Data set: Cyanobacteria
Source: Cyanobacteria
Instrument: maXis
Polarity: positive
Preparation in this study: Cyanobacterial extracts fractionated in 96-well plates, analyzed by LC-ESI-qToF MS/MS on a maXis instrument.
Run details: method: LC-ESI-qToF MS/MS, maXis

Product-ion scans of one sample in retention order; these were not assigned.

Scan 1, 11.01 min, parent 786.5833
Mass	rel. int.
189.091	35
191.077	24
200.951	32
207.106	33
235.097	32
251.092	32
261.082	30
279.089	100
297.099	36
305.212	25
353.167	39
428.465	24
430.924	30
447.899	29
465.287	33
583.878	31
617.398	39
677.425	40
716.414	27
729.536	39
784.559	51
786.584	80

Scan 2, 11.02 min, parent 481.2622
Mass	rel. int.
149.020	5
158.963	5
189.089	7
192.986	6
207.066	6
243.134	6
243.295	6
266.095	5
267.170	5
280.101	5
290.186	6
298.679	8
313.086	5
411.281	6
434.318	5
438.242	6
441.139	5
441.299	31
442.307	6
474.793	6
479.280	5
481.261	100

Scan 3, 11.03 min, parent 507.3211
Mass	rel. int.
116.036	14
242.278	11
254.282	40
256.261	17
268.294	11
282.110	14
282.316	40
286.321	13
291.241	12
301.942	12
325.194	12
371.160	11
412.218	17
439.151	14
442.871	11
491.560	11
492.552	25
504.501	14
505.195	19
505.301	22
505.350	28
507.324	100

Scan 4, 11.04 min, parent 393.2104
Mass	rel. int.
149.092	3
158.966	5
181.122	3
184.881	2
220.092	2
226.951	10
229.219	3
242.920	3
277.122	2
280.995	3
285.049	3
313.124	3
325.209	3
347.259	3
352.952	3
355.297	2
375.342	3
390.184	2
390.351	3
390.386	3
391.202	4
393.210	100

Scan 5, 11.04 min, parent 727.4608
Mass	rel. int.
158.968	8
209.078	7
216.112	7
251.159	7
252.884	6
266.959	7
294.935	7
309.181	7
320.239	7
395.311	6
519.920	6
557.887	7
592.809	10
657.355	9
679.451	9
685.429	35
686.431	17
695.439	7
723.512	7
725.426	9
725.492	7
727.461	100

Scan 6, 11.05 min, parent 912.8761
Mass	rel. int.
226.953	14
397.241	4
460.825	4
480.552	6
494.565	100
495.570	39
496.574	11
640.914	4
909.648	5

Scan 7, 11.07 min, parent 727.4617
Mass	rel. int.
124.077	7
150.139	9
158.961	12
176.119	7
184.889	10
226.948	10
247.179	8
262.962	7
267.115	7
304.965	7
414.776	7
449.222	7
456.839	11
468.939	7
557.238	7
573.450	7
595.379	7
659.486	10
685.434	8
686.433	14
724.830	7
727.465	100

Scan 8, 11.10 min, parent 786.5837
Mass	rel. int.
207.099	15
217.084	12
226.953	17
233.081	16
236.101	12
251.096	16
261.082	22
270.970	13
279.086	100
280.091	13
362.927	15
447.911	28
505.274	14
596.422	15
617.399	35
618.404	24
651.879	16
675.463	15
729.523	72
730.533	19
784.572	21
786.582	47

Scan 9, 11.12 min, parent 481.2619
Mass	rel. int.
101.107	7
138.083	8
141.127	7
141.161	7
172.956	7
226.255	9
226.953	8
235.239	7
247.207	7
256.264	7
269.116	9
289.184	7
314.089	10
389.288	8
437.360	8
441.297	46
442.291	20
451.232	8
478.432	11
478.790	8
479.261	23
481.260	100

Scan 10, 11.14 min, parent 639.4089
Mass	rel. int.
108.082	7
142.057	6
193.144	7
226.961	8
283.263	8
284.266	6
287.164	6
329.151	6
336.935	8
337.925	6
361.151	7
362.923	11
365.204	11
445.350	10
504.940	7
536.436	6
569.317	12
603.331	9
603.888	7
607.351	6
637.406	12
639.406	100

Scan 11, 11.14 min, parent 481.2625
Mass	rel. int.
107.962	9
126.127	7
133.087	11
165.094	7
171.038	8
183.097	8
206.091	7
243.299	8
268.099	9
311.921	7
324.240	8
342.804	7
398.011	6
413.310	6
436.487	7
441.296	41
441.390	7
442.300	7
465.249	6
479.226	6
479.349	7
481.261	100

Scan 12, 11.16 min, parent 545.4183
Mass	rel. int.
135.009	7
153.090	9
207.097	6
265.112	6
267.119	53
268.126	7
269.134	8
270.974	7
306.904	6
313.278	6
360.164	7
377.143	13
385.113	7
411.971	6
477.206	7
481.258	15
499.370	10
508.322	6
513.342	7
543.219	6
543.399	29
545.416	100

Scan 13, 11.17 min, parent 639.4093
Mass	rel. int.
109.104	7
199.167	8
223.152	6
243.131	8
244.162	7
250.119	6
289.183	6
310.312	9
311.225	6
311.305	6
347.248	7
363.174	9
365.155	6
401.927	10
428.234	6
430.903	11
467.367	7
471.100	6
569.309	15
637.379	9
637.523	7
639.406	100

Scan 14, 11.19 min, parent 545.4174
Mass	rel. int.
123.042	7
125.137	8
149.092	7
251.121	8
265.073	7
267.120	67
268.128	17
283.110	8
307.111	23
338.967	7
363.175	10
393.066	7
403.236	6
437.245	9
475.288	23
478.137	7
481.258	24
502.483	7
513.324	10
543.400	16
543.812	7
545.415	100

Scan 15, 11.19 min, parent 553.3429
Mass	rel. int.
185.081	5
254.283	10
259.167	5
281.937	6
283.016	5
299.370	6
348.256	5
441.210	8
442.216	8
465.514	5
469.182	5
473.743	7
492.544	11
493.551	6
497.278	100
498.282	20
505.423	6
516.503	5
518.332	6
550.629	27
551.356	53
551.633	14

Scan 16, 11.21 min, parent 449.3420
Mass	rel. int.
128.954	8
133.030	8
171.080	14
173.060	8
187.075	23
207.116	10
209.093	9
211.071	11
211.118	9
213.095	15
225.091	8
226.949	21
237.092	7
238.104	8
240.117	8
241.121	7
243.938	12
253.117	17
407.282	9
447.273	8
447.305	10
449.342	100

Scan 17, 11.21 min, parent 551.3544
Mass	rel. int.
108.082	11
145.104	8
226.946	9
254.281	10
256.967	9
259.112	9
364.113	10
383.335	9
441.235	12
465.256	12
481.256	16
492.547	23
497.280	31
498.280	13
537.518	9
543.380	11
549.238	9
549.329	15
549.380	9
549.600	10
549.843	10
551.352	100

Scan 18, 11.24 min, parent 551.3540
Mass	rel. int.
107.964	9
127.036	11
129.985	11
156.947	10
226.954	11
242.929	10
299.353	16
308.331	11
336.327	10
475.408	9
480.385	10
481.262	30
492.542	22
493.543	11
498.263	11
507.273	13
516.377	9
524.107	10
549.322	12
549.377	10
549.412	16
551.356	100

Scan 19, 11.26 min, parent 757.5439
Mass	rel. int.
174.936	7
226.952	9
251.147	6
254.282	6
281.195	6
283.268	6
313.103	7
333.244	6
345.256	6
469.336	6
469.923	7
471.326	6
483.121	7
495.562	7
588.388	7
599.899	7
617.482	6
689.532	6
754.542	6
755.450	15
755.524	9
757.542	100

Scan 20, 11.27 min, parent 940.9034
Mass	rel. int.
158.967	9
224.153	8
226.949	28
227.947	8
242.936	8
294.939	7
370.216	8
419.912	10
463.195	8
465.112	8
494.565	100
495.570	28
496.573	7
498.902	18
510.562	15
510.610	8
527.399	8
634.877	9
656.420	9
702.888	7
771.491	8
773.410	8

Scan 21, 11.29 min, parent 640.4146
Mass	rel. int.
123.102	22
139.074	25
141.095	19
156.989	17
189.137	17
226.949	26
266.969	18
339.033	20
340.361	17
347.188	18
362.922	20
363.185	24
365.159	20
365.192	51
371.361	19
428.292	17
466.047	17
581.498	18
606.320	18
637.335	20
637.983	18
640.411	100

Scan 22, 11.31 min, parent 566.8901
Mass	rel. int.
158.963	63
179.108	14
226.951	100
268.332	14
280.300	14
284.296	23
287.081	17
288.087	13
294.942	14
362.926	50
401.933	14
430.914	48
492.545	14
520.574	16
522.557	16
523.458	17
534.357	18
564.612	14
565.275	14
565.332	18
565.377	60
566.885	18

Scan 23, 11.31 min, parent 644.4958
Mass	rel. int.
121.012	33
122.096	33
158.964	53
169.047	42
226.951	33
233.077	73
234.071	37
235.138	34
243.941	35
255.059	43
263.125	40
319.230	34
363.176	73
365.193	88
367.206	75
375.938	36
507.298	34
562.548	34
641.354	36
641.421	82
642.476	56
644.491	100

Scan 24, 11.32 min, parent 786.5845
Mass	rel. int.
158.964	41
226.953	45
233.077	37
261.075	32
279.084	100
297.098	51
310.834	25
348.196	29
430.913	29
441.296	26
464.890	25
494.573	27
513.378	27
566.880	28
579.358	35
650.839	48
702.439	29
707.521	46
729.519	44
783.195	38
784.572	46
786.576	62

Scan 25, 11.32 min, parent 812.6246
Mass	rel. int.
148.089	36
198.955	40
214.089	41
226.949	100
241.832	44
251.120	40
261.074	39
279.082	82
304.241	42
334.019	39
357.241	40
391.256	44
432.341	40
456.309	48
471.138	40
505.260	39
605.196	39
641.475	52
662.949	40
707.194	45
810.586	53
812.621	55

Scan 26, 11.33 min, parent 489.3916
Mass	rel. int.
200.948	2
211.094	53
212.096	6
213.095	2
228.162	3
240.231	3
258.884	2
282.316	3
351.151	2
351.181	2
353.261	3
361.134	3
485.781	2
486.501	3
487.268	4
487.310	5
487.354	4
487.427	3
489.389	100

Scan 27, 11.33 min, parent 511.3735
Mass	rel. int.
175.079	8
214.019	5
233.074	100
251.089	5
254.280	9
256.252	7
282.314	24
304.988	5
424.346	6
441.297	13
466.493	5
469.323	12
470.321	5
492.552	14
493.037	5
493.552	5
508.331	10
508.389	6
508.579	13
509.492	5
509.582	6
511.370	74

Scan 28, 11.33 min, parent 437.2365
Mass	rel. int.
132.035	5
162.998	4
167.032	4
184.888	5
188.989	4
214.260	6
371.166	3
372.167	5
381.990	5
422.650	4
434.285	7
435.185	5
435.230	5
435.334	6
437.232	100

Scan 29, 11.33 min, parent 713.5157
Mass	rel. int.
113.096	10
185.137	9
215.138	12
233.075	19
234.080	15
255.064	10
283.270	14
343.230	9
384.140	10
399.240	9
495.276	9
557.405	10
579.365	9
620.905	9
643.477	17
644.492	11
647.338	43
709.501	10
710.601	11
711.426	23
711.476	18
713.509	100

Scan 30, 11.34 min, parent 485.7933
Mass	rel. int.
97.099	21
116.858	18
166.097	26
171.097	20
172.114	17
189.109	34
195.092	18
211.092	100
233.928	17
265.975	20
275.096	17
287.162	21
350.953	20
411.215	18
412.156	18
441.302	35
442.302	41
443.299	18
482.432	20
482.521	26
483.079	18
483.278	23

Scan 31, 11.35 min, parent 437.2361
Mass	rel. int.
95.102	5
128.149	5
134.025	4
149.026	4
172.111	5
184.886	3
232.976	3
242.287	5
261.067	4
284.813	3
296.334	4
304.982	4
315.158	3
321.855	4
323.917	3
371.155	7
405.296	4
434.110	4
434.330	3
435.224	5
435.287	5
437.233	100

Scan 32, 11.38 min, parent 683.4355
Mass	rel. int.
98.922	6
150.134	7
226.952	6
265.316	6
279.155	6
304.197	7
316.191	6
316.237	7
327.124	9
362.924	6
430.924	6
447.895	12
450.154	6
493.366	7
497.361	6
577.325	6
613.351	7
619.336	6
651.877	6
664.484	6
681.594	7
683.433	100

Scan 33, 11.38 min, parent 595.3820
Mass	rel. int.
171.071	7
197.094	5
221.114	6
221.165	6
226.950	17
254.273	7
320.862	6
338.169	6
397.315	6
408.232	6
420.878	6
456.838	9
494.576	7
525.292	6
526.289	8
547.261	6
558.836	8
592.390	9
593.418	9
593.631	8
593.679	11
595.379	100

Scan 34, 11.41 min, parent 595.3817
Mass	rel. int.
153.052	9
158.964	13
171.064	9
184.893	8
189.056	10
226.950	20
263.149	9
268.294	15
272.165	9
317.900	8
331.176	11
347.173	9
387.194	8
416.846	8
525.288	37
526.293	15
538.582	13
549.467	9
551.298	8
593.336	10
593.628	9
595.383	100

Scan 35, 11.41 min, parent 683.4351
Mass	rel. int.
107.966	6
140.961	7
205.118	6
226.952	6
230.049	5
242.927	5
255.219	5
279.153	8
283.275	6
311.931	5
319.115	5
329.234	6
344.236	7
345.235	5
361.243	6
475.306	5
548.372	7
549.929	5
557.291	5
613.337	5
643.502	6
683.436	100

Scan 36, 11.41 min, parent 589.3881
Mass	rel. int.
141.045	5
151.074	20
167.104	10
243.948	6
246.113	6
286.106	5
298.229	6
336.923	5
367.237	5
374.256	6
389.208	100
390.214	25
391.226	8
447.289	5
474.272	21
475.276	8
476.289	8
476.864	5
517.333	6
587.389	5
587.506	5
589.386	18

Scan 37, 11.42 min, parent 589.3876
Mass	rel. int.
151.073	13
165.086	4
167.102	4
309.121	4
389.211	100
390.213	28
391.218	6
408.220	4
474.274	24
475.276	10
587.435	6
589.388	20

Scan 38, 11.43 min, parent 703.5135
Mass	rel. int.
129.990	9
158.965	27
193.083	8
226.951	49
275.168	12
278.160	9
294.947	9
305.143	10
307.152	11
362.928	14
406.281	8
430.914	61
498.901	31
499.912	9
565.984	9
566.881	11
591.389	35
592.387	13
634.865	11
701.393	20
701.464	13
703.515	100

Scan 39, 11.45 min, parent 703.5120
Mass	rel. int.
158.964	5
226.952	23
227.950	4
250.158	4
273.082	4
300.978	4
362.922	9
430.914	18
461.253	5
462.264	6
479.261	16
480.253	5
498.895	6
566.892	6
591.386	17
592.391	16
593.387	4
620.408	4
686.489	3
699.494	7
701.491	5
703.512	100

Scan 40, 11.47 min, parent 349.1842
Mass	rel. int.
129.988	5
142.138	4
211.000	5
277.901	4
278.904	4
282.944	5
314.701	5
329.245	4
347.177	5
347.227	10
347.259	4
347.348	7
349.185	100

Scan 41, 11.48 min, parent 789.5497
Mass	rel. int.
108.105	12
158.963	12
187.075	11
226.951	23
251.087	26
261.122	12
265.158	11
279.086	53
280.087	16
292.191	12
362.935	18
381.206	12
447.903	23
505.283	12
651.793	12
673.478	12
729.520	20
786.042	11
786.556	18
786.596	15
787.449	16
789.549	100

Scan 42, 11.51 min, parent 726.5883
Mass	rel. int.
184.895	31
209.097	37
226.082	42
226.950	40
238.060	31
309.132	49
313.269	35
327.143	32
333.963	34
383.253	34
439.274	53
457.848	33
489.269	32
501.303	32
677.451	32
682.540	39
685.317	37
685.449	67
686.449	51
724.263	34
724.507	38
726.582	100

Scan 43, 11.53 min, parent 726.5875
Mass	rel. int.
110.948	20
134.090	19
142.940	18
161.061	17
163.070	17
181.050	19
181.087	22
189.091	21
191.072	17
207.064	30
209.075	20
253.071	42
292.871	20
327.147	34
380.285	19
430.910	22
573.359	18
657.355	21
685.427	45
724.472	29
724.569	19
726.584	100

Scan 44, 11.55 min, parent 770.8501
Mass	rel. int.
161.135	14
226.951	100
291.152	14
298.981	14
362.921	45
430.911	30
448.900	13
491.230	14
498.901	83
520.594	13
556.372	13
566.893	22
634.871	23
636.892	14
654.388	14
702.857	19
703.505	48
704.515	37
767.443	19
767.518	15
768.723	18
770.844	19

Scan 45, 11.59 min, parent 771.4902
Mass	rel. int.
158.965	27
226.952	81
228.954	8
261.132	9
264.122	8
265.959	10
266.992	8
362.922	19
430.910	33
432.918	12
494.563	8
498.904	25
499.902	9
566.891	18
569.335	9
591.393	10
634.867	12
703.513	77
704.510	19
705.500	14
769.520	10
771.487	100

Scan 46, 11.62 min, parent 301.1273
Mass	rel. int.
231.081	8
253.867	7
299.099	11
299.179	8
301.126	100

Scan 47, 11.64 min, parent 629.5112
Mass	rel. int.
135.043	12
135.103	9
200.097	8
226.953	17
349.119	8
349.203	30
350.197	12
351.217	19
362.930	14
421.809	9
430.906	15
441.289	13
459.356	9
521.809	10
595.348	8
617.416	14
625.477	11
625.946	8
626.319	9
627.361	31
627.494	62
629.509	100

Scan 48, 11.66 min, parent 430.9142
Mass	rel. int.
157.057	11
158.964	38
187.087	11
226.951	100
228.959	8
252.871	8
283.268	8
294.949	9
311.299	7
312.298	7
313.292	8
361.218	8
389.995	8
392.104	8
402.337	9
415.263	14
428.251	7
428.733	11
429.141	7
429.241	8
429.275	8
429.322	43

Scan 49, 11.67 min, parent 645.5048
Mass	rel. int.
108.085	9
136.110	8
189.050	8
226.950	16
237.102	8
263.129	9
275.203	9
303.191	8
334.210	9
357.939	9
365.189	36
366.203	25
367.209	43
368.219	41
371.152	9
411.458	10
574.069	9
599.532	9
607.367	9
642.484	10
643.489	61
645.502	100

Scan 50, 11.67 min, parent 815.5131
Mass	rel. int.
107.968	8
136.105	7
150.130	7
200.953	11
215.989	7
226.951	20
251.131	8
302.924	8
304.166	7
319.228	8
323.180	8
324.896	9
352.896	7
362.923	9
463.370	7
486.310	7
510.577	8
564.468	8
566.891	7
605.874	7
707.922	7
815.511	100

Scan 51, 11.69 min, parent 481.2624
Mass	rel. int.
133.028	6
183.099	6
203.982	10
205.083	44
207.109	7
222.158	7
227.196	7
230.248	6
243.116	7
256.267	6
256.299	7
258.278	6
279.226	6
285.295	7
287.208	6
317.116	7
425.206	7
441.297	30
442.301	14
478.495	7
479.374	8
481.260	100

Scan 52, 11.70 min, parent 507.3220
Mass	rel. int.
133.094	14
184.119	12
188.107	13
240.266	21
254.290	24
256.267	13
259.110	11
271.325	11
282.309	18
304.976	12
337.139	12
437.228	20
441.295	17
442.156	14
442.303	17
469.336	37
504.336	12
504.535	25
504.579	11
505.341	22
505.426	12
507.327	100

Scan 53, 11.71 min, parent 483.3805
Mass	rel. int.
135.000	6
150.127	7
184.100	8
205.085	45
206.090	9
216.923	6
226.246	8
227.145	8
256.264	8
262.864	7
315.166	7
329.140	7
338.122	7
345.008	10
435.219	6
441.300	22
442.300	12
480.516	31
481.261	100
481.510	10
481.547	11
483.378	80

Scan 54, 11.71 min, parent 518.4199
Mass	rel. int.
107.968	8
109.102	8
120.040	7
133.069	7
177.119	6
188.099	7
203.905	7
239.124	31
242.248	7
243.941	15
257.258	9
267.213	7
270.318	19
283.171	7
294.959	9
311.935	7
349.994	7
359.322	8
386.857	7
447.912	7
515.290	7
518.421	100

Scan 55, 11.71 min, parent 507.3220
Mass	rel. int.
141.098	13
254.283	20
258.283	18
268.297	14
270.278	11
282.318	26
284.294	12
310.306	11
324.369	11
391.211	12
419.243	11
437.190	11
437.230	22
442.306	19
490.537	11
492.553	14
493.548	15
500.541	12
504.316	13
504.505	17
505.370	12
507.326	100

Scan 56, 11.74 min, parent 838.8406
Mass	rel. int.
158.968	29
223.212	11
226.951	100
227.968	10
293.079	11
298.917	12
319.122	10
319.172	14
357.138	11
362.926	33
430.915	23
498.897	15
504.927	10
513.397	10
533.164	10
557.295	11
566.891	17
567.878	11
634.883	11
702.860	11
704.516	18
715.569	10

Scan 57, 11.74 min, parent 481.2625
Mass	rel. int.
127.151	9
205.085	10
212.244	8
226.269	11
228.235	8
239.089	8
245.109	8
268.307	8
285.312	9
294.177	9
340.678	8
362.344	14
391.179	8
415.242	9
419.206	8
441.299	66
442.297	16
478.273	10
478.743	11
479.290	9
479.436	8
481.261	100

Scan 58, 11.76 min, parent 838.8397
Mass	rel. int.
158.021	8
158.969	10
223.129	9
226.952	100
229.153	11
295.948	10
304.968	15
361.018	9
362.928	14
392.203	10
430.915	22
494.559	8
537.261	9
562.380	8
566.889	39
567.891	9
634.871	16
702.854	33
770.843	11
771.486	11
835.550	9
836.736	9

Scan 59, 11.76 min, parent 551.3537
Mass	rel. int.
122.095	13
210.118	10
232.124	7
243.957	8
245.106	7
254.280	11
275.141	7
284.300	7
293.171	7
416.261	8
471.381	7
481.265	14
485.354	8
485.797	8
492.560	18
509.292	7
519.303	8
537.792	7
548.534	7
549.310	9
549.369	11
551.356	100

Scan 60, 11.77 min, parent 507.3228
Mass	rel. int.
127.155	48
135.006	38
141.171	37
155.073	39
242.266	39
254.283	35
256.266	38
282.310	36
284.292	61
289.177	39
437.237	100
438.147	37
439.247	37
441.292	67
442.310	44
504.456	42
504.521	97
504.748	38
505.386	36
505.419	46
505.517	79
505.806	40

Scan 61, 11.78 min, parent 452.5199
Mass	rel. int.
127.037	4
228.276	5
229.268	4
255.948	4
256.295	3
261.071	4
315.326	6
329.165	5
350.206	4
359.206	4
379.134	6
381.308	4
385.169	5
406.240	4
408.232	4
435.021	5
436.354	5
449.291	5
449.430	4
450.101	4
450.367	4
452.518	100

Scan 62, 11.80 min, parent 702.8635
Mass	rel. int.
158.967	36
170.157	10
190.094	10
226.951	100
289.181	9
297.962	9
335.092	9
352.210	9
361.269	9
362.930	13
401.948	13
430.915	88
431.923	10
479.267	10
498.904	20
501.045	10
566.888	16
699.424	9
699.485	14
699.552	11
700.025	10
700.412	20

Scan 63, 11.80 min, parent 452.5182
Mass	rel. int.
198.228	5
206.097	4
228.266	7
230.279	4
315.199	5
352.367	4
362.943	4
382.302	4
387.179	4
393.206	4
397.234	5
406.405	4
449.369	4
450.321	3
450.363	4
452.520	100
